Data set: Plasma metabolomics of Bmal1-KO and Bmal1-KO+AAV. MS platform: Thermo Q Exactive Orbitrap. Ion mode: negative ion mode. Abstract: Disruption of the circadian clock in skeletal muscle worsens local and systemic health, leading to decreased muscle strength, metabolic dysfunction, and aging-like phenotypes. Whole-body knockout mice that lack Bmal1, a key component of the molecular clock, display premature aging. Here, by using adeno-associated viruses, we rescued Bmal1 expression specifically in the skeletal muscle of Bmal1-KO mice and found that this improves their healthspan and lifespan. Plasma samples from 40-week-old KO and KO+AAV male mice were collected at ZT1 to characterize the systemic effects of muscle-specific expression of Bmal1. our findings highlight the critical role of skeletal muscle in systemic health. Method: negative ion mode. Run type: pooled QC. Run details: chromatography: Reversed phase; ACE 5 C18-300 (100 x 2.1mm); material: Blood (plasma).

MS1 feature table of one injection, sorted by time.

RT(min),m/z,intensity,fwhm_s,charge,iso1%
12.28,220.145,3.5e4,3,-,-
12.28,395.243,3.2e4,3,-,-
12.28,378.153,2.3e4,3,-,-
12.28,251.128,1.2e5,3,1,18
12.28,429.150,4.5e4,3,-,-
12.32,269.175,8.3e4,3,1,17
12.32,165.055,2.1e4,3,-,-
12.33,267.160,3.0e4,4,-,-
12.34,377.158,3.9e4,3,1,25
12.34,612.330,3.3e4,9,-,-
12.35,311.185,2.5e4,3,-,-
12.35,304.967,2.1e4,3,-,-
12.37,237.149,7.6e4,3,1,16
12.37,255.123,3.8e4,4,1,16
12.37,500.278,1.0e5,5,1,30
12.38,307.154,2.0e4,3,-,-
12.41,231.160,7.5e4,3,1,16
12.41,564.330,7.5e4,11,-,-
12.42,524.277,1.3e5,7,1,32
12.43,287.222,6.4e4,3,1,20
12.43,313.238,2.8e4,6,1,22
12.44,283.152,7.9e4,3,1,18
12.45,327.217,2.1e4,4,-,-
12.45,201.113,6.6e4,4,-,-
12.46,215.009,1.3e5,20,-,-
12.47,343.212,3.1e4,4,1,28
12.47,224.999,3.2e4,136,-,-
12.49,83.036,3.7e4,181,-,-
12.50,588.330,4.8e4,13,-,-
12.50,209.154,3.6e4,3,-,-
12.53,309.170,1.1e5,5,1,21
12.54,500.278,1.1e5,6,1,31
12.57,277.180,2.7e4,3,-,-
12.57,287.222,5.1e4,3,-,-
12.57,476.278,4.1e4,5,1,24
12.60,229.180,8.8e4,6,1,18
12.61,297.168,2.5e4,5,-,-
12.61,341.160,1.9e4,3,-,-
12.62,293.174,8.5e4,4,1,23
12.64,612.330,3.3e4,6,1,40
12.65,368.976,3.3e4,5,-,-
12.65,84.990,3.2e4,153,-,-
12.65,223.134,2.0e4,4,-,-
12.65,412.966,4.3e4,4,-,-
12.65,245.175,2.1e4,4,-,-
12.67,309.170,1.4e5,3,1,19
12.67,377.158,2.1e4,3,-,-
12.67,315.253,2.2e4,3,-,-
12.67,565.333,2.0e4,9,-,-
12.68,317.139,3.0e4,5,-,-
12.69,742.531,2.5e4,5,-,-
12.69,249.149,2.2e4,5,-,-
12.69,415.317,2.0e4,3,-,-
12.70,241.181,9.4e4,4,1,12
12.70,327.217,3.4e4,3,-,-
12.70,227.165,1.1e5,7,-,-
12.70,295.153,2.8e4,5,-,-
12.71,219.102,5.9e4,4,1,16
12.72,500.278,1.5e5,4,1,27
12.72,203.107,6.3e4,3,1,14
12.73,476.278,5.6e4,3,1,26
12.74,588.329,5.5e4,6,1,31
12.77,195.139,1.0e5,3,1,14
12.77,164.084,3.2e4,3,-,-
12.77,375.103,2.0e4,3,-,-
12.77,235.133,2.4e4,3,-,-
12.79,307.157,3.6e4,5,-,-
12.80,283.191,5.6e4,3,1,18
12.81,225.111,3.0e4,3,-,-
12.82,283.152,4.0e4,4,1,18
12.82,253.180,3.2e4,3,-,-
12.84,193.087,5.3e4,6,1,11
12.86,524.278,3.3e4,3,1,32
12.87,197.118,3.0e4,3,-,-
12.88,257.212,6.6e4,3,1,15
12.88,205.123,2.1e4,3,-,-
12.89,195.139,5.4e4,3,1,15
12.89,742.538,2.3e4,15,-,-
12.89,247.133,2.6e4,3,-,-
12.91,405.189,3.5e4,3,-,-
12.91,429.150,6.8e4,3,1,26
12.91,193.159,2.7e4,3,-,-
12.92,213.149,1.4e5,3,1,14
12.92,383.241,2.3e4,3,-,-
12.93,281.137,2.6e4,3,-,-
12.94,227.071,8.1e4,4,1,16
12.94,279.160,2.3e4,5,-,-
12.95,305.175,2.5e4,3,-,-
12.95,91.021,2.9e4,3,-,-
12.97,92.006,6.5e4,118,-,-
12.97,335.051,2.9e4,3,-,-
12.99,201.113,3.1e4,2,-,-
12.99,201.149,3.0e4,2,-,-
12.99,333.135,3.9e4,5,1,20
13.01,158.015,2.0e4,101,-,-
13.03,201.149,3.6e4,2,-,-
13.03,179.107,2.6e4,3,-,-
13.03,500.277,2.4e4,3,1,25
13.03,214.051,2.0e4,3,-,-
13.04,524.278,2.9e4,3,1,45
13.04,742.532,2.0e4,4,-,-
13.06,225.149,3.3e4,7,-,-
13.06,213.149,1.5e5,4,1,13
13.07,297.168,1.5e5,3,1,15
13.07,257.212,2.3e4,3,-,-
13.08,249.113,9.1e4,3,1,17
13.08,243.196,7.0e4,3,1,17
13.09,307.189,5.2e4,3,1,23
13.10,383.241,3.9e4,3,-,-
13.11,742.544,2.7e4,3,-,-
13.13,295.154,1.1e5,3,1,19
13.14,241.144,2.8e4,5,-,-
13.14,743.544,2.2e4,4,-,-
13.16,183.027,2.4e4,103,-,-
13.17,169.011,2.0e4,65,-,-
13.17,201.038,2.9e4,93,-,-
13.20,227.165,6.7e4,4,1,16
13.21,255.196,6.9e4,5,1,18
13.21,297.168,5.2e4,4,1,17
13.22,235.133,2.1e4,3,-,-
13.23,742.531,2.9e4,4,-,-
13.24,154.996,3.8e4,190,-,-
13.24,313.238,2.8e4,4,-,-
13.28,361.163,4.7e4,4,1,20
13.28,297.206,4.2e4,3,-,-
13.29,297.152,1.1e5,9,1,20
13.29,564.330,4.8e4,4,-,-
13.29,743.546,2.1e4,7,-,-
13.33,237.149,4.0e4,6,1,22
13.34,223.134,2.4e4,3,-,-
13.38,345.168,4.9e4,3,1,20
13.40,271.227,1.0e5,4,1,19
13.40,299.222,4.6e4,8,1,24
13.40,281.138,2.5e4,4,-,-
13.41,313.238,3.9e4,5,-,-
13.43,257.175,1.7e5,3,1,17
13.43,325.163,6.9e4,3,1,21
13.43,243.196,9.4e4,8,-,-
13.43,229.180,1.3e5,4,1,15
13.44,861.540,2.3e4,14,-,-
13.45,389.171,5.0e4,2,1,35
13.45,308.074,3.7e4,3,-,-
13.45,262.069,3.2e4,3,-,-
13.46,964.547,2.2e4,85,-,-
13.48,239.127,3.1e4,4,-,-
13.48,918.549,2.5e4,108,-,-
13.48,311.222,2.3e4,9,-,-
13.48,465.304,3.3e4,87,-,-
13.49,197.043,2.2e4,93,-,-
13.49,249.149,2.5e4,4,-,-
13.50,742.530,4.2e4,7,-,-
13.53,397.225,1.1e5,3,1,24
13.53,277.192,1.3e5,3,1,17
13.55,227.165,8.4e4,3,1,14
13.55,279.163,3.7e4,5,1,26
13.55,441.252,5.2e4,4,1,24
13.56,317.176,2.6e4,3,-,-
13.57,742.544,4.3e4,3,-,-
13.57,485.277,2.2e4,4,1,15
13.58,861.538,2.2e4,10,-,-
13.59,239.165,2.0e4,6,-,-
13.60,886.528,2.2e4,3,-,-
13.61,275.165,4.1e4,3,-,-
13.61,742.531,3.1e4,2,-,-
13.62,289.087,3.3e4,3,1,26
13.64,886.532,2.5e4,45,-,-
13.65,243.196,1.6e5,5,-,-
13.65,96.960,2.0e4,9,-,-
13.66,244.199,2.4e4,5,-,-
13.67,345.131,1.5e5,3,1,20
13.67,311.184,3.3e4,6,-,-
13.70,312.171,5.0e4,14,-,-
13.70,743.544,2.1e4,5,-,-
13.71,939.538,4.1e4,136,-,-
13.71,270.206,2.0e4,5,-,-
13.72,428.873,2.0e4,3,-,-
13.72,474.878,2.2e4,3,-,-
13.73,269.212,7.6e4,4,-,-
13.74,932.513,2.0e4,47,-,-
13.74,540.330,1.3e5,5,1,28
13.74,247.133,4.7e4,3,1,22
13.75,311.222,2.9e4,8,1,24
13.76,743.532,2.3e4,4,-,-
13.76,271.227,2.0e4,4,-,-
13.82,313.238,4.9e4,6,-,-
13.82,742.531,4.4e4,7,-,-
13.84,243.196,9.1e4,4,1,14
13.86,568.360,2.3e4,12,-,-
13.87,774.528,3.5e4,84,-,-
13.90,938.533,7.7e4,150,-,-
13.90,297.243,2.4e4,5,-,-
13.91,271.227,2.0e4,4,1,19
13.92,222.077,4.5e4,3,-,-
13.93,485.178,5.4e4,25,-,-
13.93,894.543,2.2e4,105,-,-
13.93,285.243,2.3e4,4,-,-
13.94,243.196,7.6e4,4,1,15
13.95,87.008,1.3e5,12,-,-
13.96,277.144,8.1e4,7,-,-
13.96,858.684,2.1e4,37,-,-
13.97,329.233,2.2e4,4,-,-
13.98,886.542,3.0e4,17,-,-
13.98,743.533,2.9e4,1,-,-
13.99,87.008,1.2e5,2,1,3
14.00,876.578,3.5e4,92,-,-
14.00,873.552,2.2e4,85,-,-
14.00,851.563,1.7e5,128,-,-
14.02,326.903,2.2e4,60,-,-
14.02,872.553,8.8e4,136,-,-
14.03,743.547,2.6e4,4,-,-
14.03,313.238,8.2e4,3,1,20
14.03,166.039,3.1e4,3,-,-
14.03,167.037,2.2e4,3,-,-
14.04,297.243,7.4e4,3,1,18
14.05,848.538,2.6e4,77,-,-
14.06,243.196,7.5e4,4,-,-
14.06,288.134,3.8e4,3,-,-
14.10,792.530,1.6e5,140,1,43
14.10,818.541,3.8e4,75,-,-
14.10,257.130,3.1e4,2,1,17
14.11,896.563,1.2e5,162,1,51
14.11,267.159,6.3e4,3,1,25
14.11,294.181,4.0e4,5,-,-
14.12,173.926,2.3e4,81,-,-
14.13,886.542,2.8e4,9,-,-
14.13,241.180,8.7e4,4,-,-
14.14,83.036,3.2e4,3,-,-
14.14,309.169,2.0e4,4,-,-
14.14,742.531,4.7e4,4,-,-
14.15,326.187,3.8e4,19,-,-
14.16,291.160,1.2e5,6,1,19
14.16,857.679,4.3e4,85,-,-
14.18,267.196,2.0e4,4,-,-
14.19,778.562,2.2e4,54,-,-
14.21,832.596,1.1e5,120,-,-
14.22,743.550,2.0e4,2,-,-
14.24,257.212,1.2e5,5,1,17
14.24,92.006,6.2e4,39,-,-
14.24,283.227,3.8e4,7,1,23
14.24,886.546,2.6e4,4,-,-
14.24,325.199,2.0e4,6,-,-
14.25,293.211,2.0e4,4,-,-
14.26,247.170,5.2e4,3,1,23
14.27,743.532,2.4e4,2,-,-
14.27,299.259,4.2e4,4,1,23
14.28,742.534,4.9e4,5,-,-
14.28,327.253,2.2e4,7,-,-
14.31,243.160,2.2e4,7,-,-
14.32,271.227,6.1e4,4,1,21
14.33,861.543,3.1e4,64,-,-
14.33,742.530,5.3e4,2,-,-
14.34,291.160,1.3e5,5,1,19
14.34,271.137,2.2e4,63,-,-
14.35,886.538,2.9e4,5,-,-
14.37,255.196,2.8e4,5,-,-
14.39,743.544,2.8e4,4,-,-
14.39,299.259,3.6e4,8,-,-
14.39,900.569,2.2e4,21,-,-
14.40,846.584,2.0e4,10,-,-
14.41,886.546,3.3e4,21,-,-
14.42,899.569,5.6e4,49,-,-
14.42,948.488,4.3e4,100,-,-
14.42,337.118,4.5e4,53,-,-
14.43,337.205,9.1e4,5,1,19
14.43,235.170,1.1e5,3,1,18
14.44,293.212,2.6e4,3,-,-
14.45,886.538,2.6e4,4,-,-
14.45,239.068,2.7e4,2,-,-
14.46,742.545,3.9e4,5,-,-
14.47,87.008,1.2e5,15,-,-
14.48,743.546,2.3e4,1,-,-
14.50,291.160,4.9e4,3,1,23
14.51,327.254,3.2e4,4,-,-
14.51,743.537,2.4e4,3,-,-
14.52,249.149,2.2e4,4,-,-
14.53,381.231,5.0e4,5,-,-
14.54,900.567,2.7e4,22,-,-
14.59,425.257,2.5e4,4,-,-
14.60,299.259,2.2e4,4,-,-
14.60,90.933,2.2e4,28,-,-
14.61,295.227,2.3e4,4,-,-
14.63,801.547,1.1e5,97,-,-
14.63,898.565,1.1e5,56,-,-
14.64,305.175,2.2e4,6,-,-
14.65,257.212,4.2e4,4,-,-
14.65,743.549,2.3e4,3,-,-
14.66,795.534,2.7e4,89,-,-
14.68,92.006,5.8e4,12,-,-
14.68,250.144,2.3e4,6,-,-
14.69,307.193,2.3e4,10,-,-
14.70,742.530,4.5e4,13,-,-
14.71,742.545,3.7e4,3,-,-
14.71,255.196,3.5e4,4,-,-
14.72,299.259,2.1e4,3,-,-
14.72,267.158,2.1e4,3,-,-
14.72,295.227,6.0e4,3,1,22
14.74,277.144,5.9e4,4,1,18
14.75,340.202,2.0e4,17,-,-
14.76,949.489,2.4e4,58,-,-
14.76,339.199,8.1e4,20,-,-
14.78,123.902,2.7e4,21,-,-
14.79,189.931,3.2e4,103,-,-
14.79,878.591,1.3e5,152,-,-
14.80,864.572,2.5e4,75,-,-
14.80,157.087,9.3e4,152,-,-
14.80,857.517,7.2e4,70,1,57
14.80,143.071,6.6e4,183,-,-
14.80,883.532,6.0e4,85,1,56
14.80,251.165,4.7e4,3,1,18
14.80,819.550,3.3e4,85,1,82
14.80,886.550,3.2e4,5,-,-
14.80,213.186,2.5e4,3,-,-
14.81,879.595,7.4e4,136,1,53
14.81,297.243,5.9e4,6,1,31
14.81,299.201,3.5e4,2,-,-
14.81,886.543,2.8e4,7,-,-
14.81,227.201,2.0e4,3,-,-
14.81,96.960,4.4e4,2,-,-
14.82,187.941,4.4e4,113,-,-
14.84,136.910,5.6e4,109,-,-
14.85,249.185,2.9e4,2,-,-
14.86,295.227,3.1e4,3,-,-
14.88,886.540,2.4e4,2,-,-
14.88,568.361,1.7e5,5,1,31
14.89,297.185,5.8e4,2,1,17
14.93,83.036,4.4e4,88,-,-
14.94,240.059,4.7e4,3,-,-
14.94,269.212,4.4e4,4,1,18
14.94,165.040,7.9e4,3,-,-
14.94,223.028,4.4e4,3,-,-
14.94,241.056,3.0e4,3,-,-
14.96,92.006,6.0e4,33,-,-
14.96,258.915,4.8e4,112,-,-
14.98,240.910,5.6e4,117,-,-
14.98,742.543,3.2e4,4,-,-
15.00,481.102,2.2e4,10,-,-
15.01,102.948,1.1e5,109,-,-
15.02,285.243,3.0e4,17,-,-
15.05,180.899,5.9e4,109,-,-
15.05,144.943,5.3e4,108,-,-
15.05,145.941,3.5e4,113,-,-
15.07,188.933,4.8e4,96,-,-
15.07,742.530,3.7e4,7,-,-
15.08,644.958,2.6e4,4,-,-
15.08,325.217,1.1e5,3,1,31
15.08,136.863,5.1e4,55,-,-
15.08,132.868,1.5e5,101,-,-
15.08,134.865,1.4e5,99,-,-
15.08,742.545,2.8e4,5,1,52
15.10,317.137,3.1e4,4,-,-
15.12,90.933,2.6e4,55,-,-
15.12,182.896,2.0e4,74,-,-
15.13,473.311,2.4e4,56,-,-
15.14,138.907,2.0e4,79,-,-
15.15,742.530,2.6e4,2,1,56
15.18,311.168,2.7e4,38,-,-
15.19,738.507,6.5e4,38,-,-
15.20,742.544,2.2e4,4,-,-
15.22,271.227,4.7e4,4,1,19
15.22,471.199,3.8e4,50,1,34
15.22,739.511,3.3e4,33,-,-
15.23,311.259,2.2e4,5,-,-
15.26,269.212,5.4e4,4,1,19
15.27,743.533,2.0e4,3,-,-
15.28,742.543,2.7e4,4,-,-
15.30,96.960,2.3e4,3,-,-
15.31,746.511,6.1e4,25,-,-
15.32,264.160,2.9e4,4,-,-
15.36,285.243,2.8e4,4,-,-
15.37,533.182,4.4e4,98,-,-
15.40,92.006,5.2e4,74,-,-
15.43,776.554,3.4e4,69,-,-
15.45,299.258,2.1e4,5,-,-
15.49,764.521,6.7e4,25,1,52
15.49,848.541,5.1e4,46,-,-
15.51,369.243,4.3e4,3,1,22
15.55,825.548,9.6e4,47,-,-
15.58,220.146,4.8e4,3,1,15
15.63,749.572,3.0e4,44,-,-
15.64,277.180,5.5e4,10,-,-
15.70,849.548,2.7e4,45,-,-
15.77,241.056,2.9e4,4,-,-
15.78,313.078,1.2e5,3,1,27
15.78,223.028,4.6e4,3,1,16
15.78,581.138,2.5e4,3,1,61
15.78,240.059,4.8e4,3,-,-
15.80,277.180,4.5e4,5,1,17
15.82,744.562,3.6e4,12,-,-
15.83,582.510,2.2e4,23,-,-
15.83,327.233,2.5e4,11,1,30
15.85,457.183,2.2e4,47,-,-
15.92,833.517,5.6e4,74,-,-
15.92,295.189,3.7e4,4,1,24
15.92,227.201,2.5e4,3,-,-
15.92,219.175,2.6e4,158,-,-
15.93,744.551,2.5e4,4,-,-
15.95,816.581,4.8e4,109,-,-
15.98,834.520,2.7e4,71,-,-
16.00,487.401,6.5e4,110,-,-
16.05,303.232,3.5e4,9,1,28
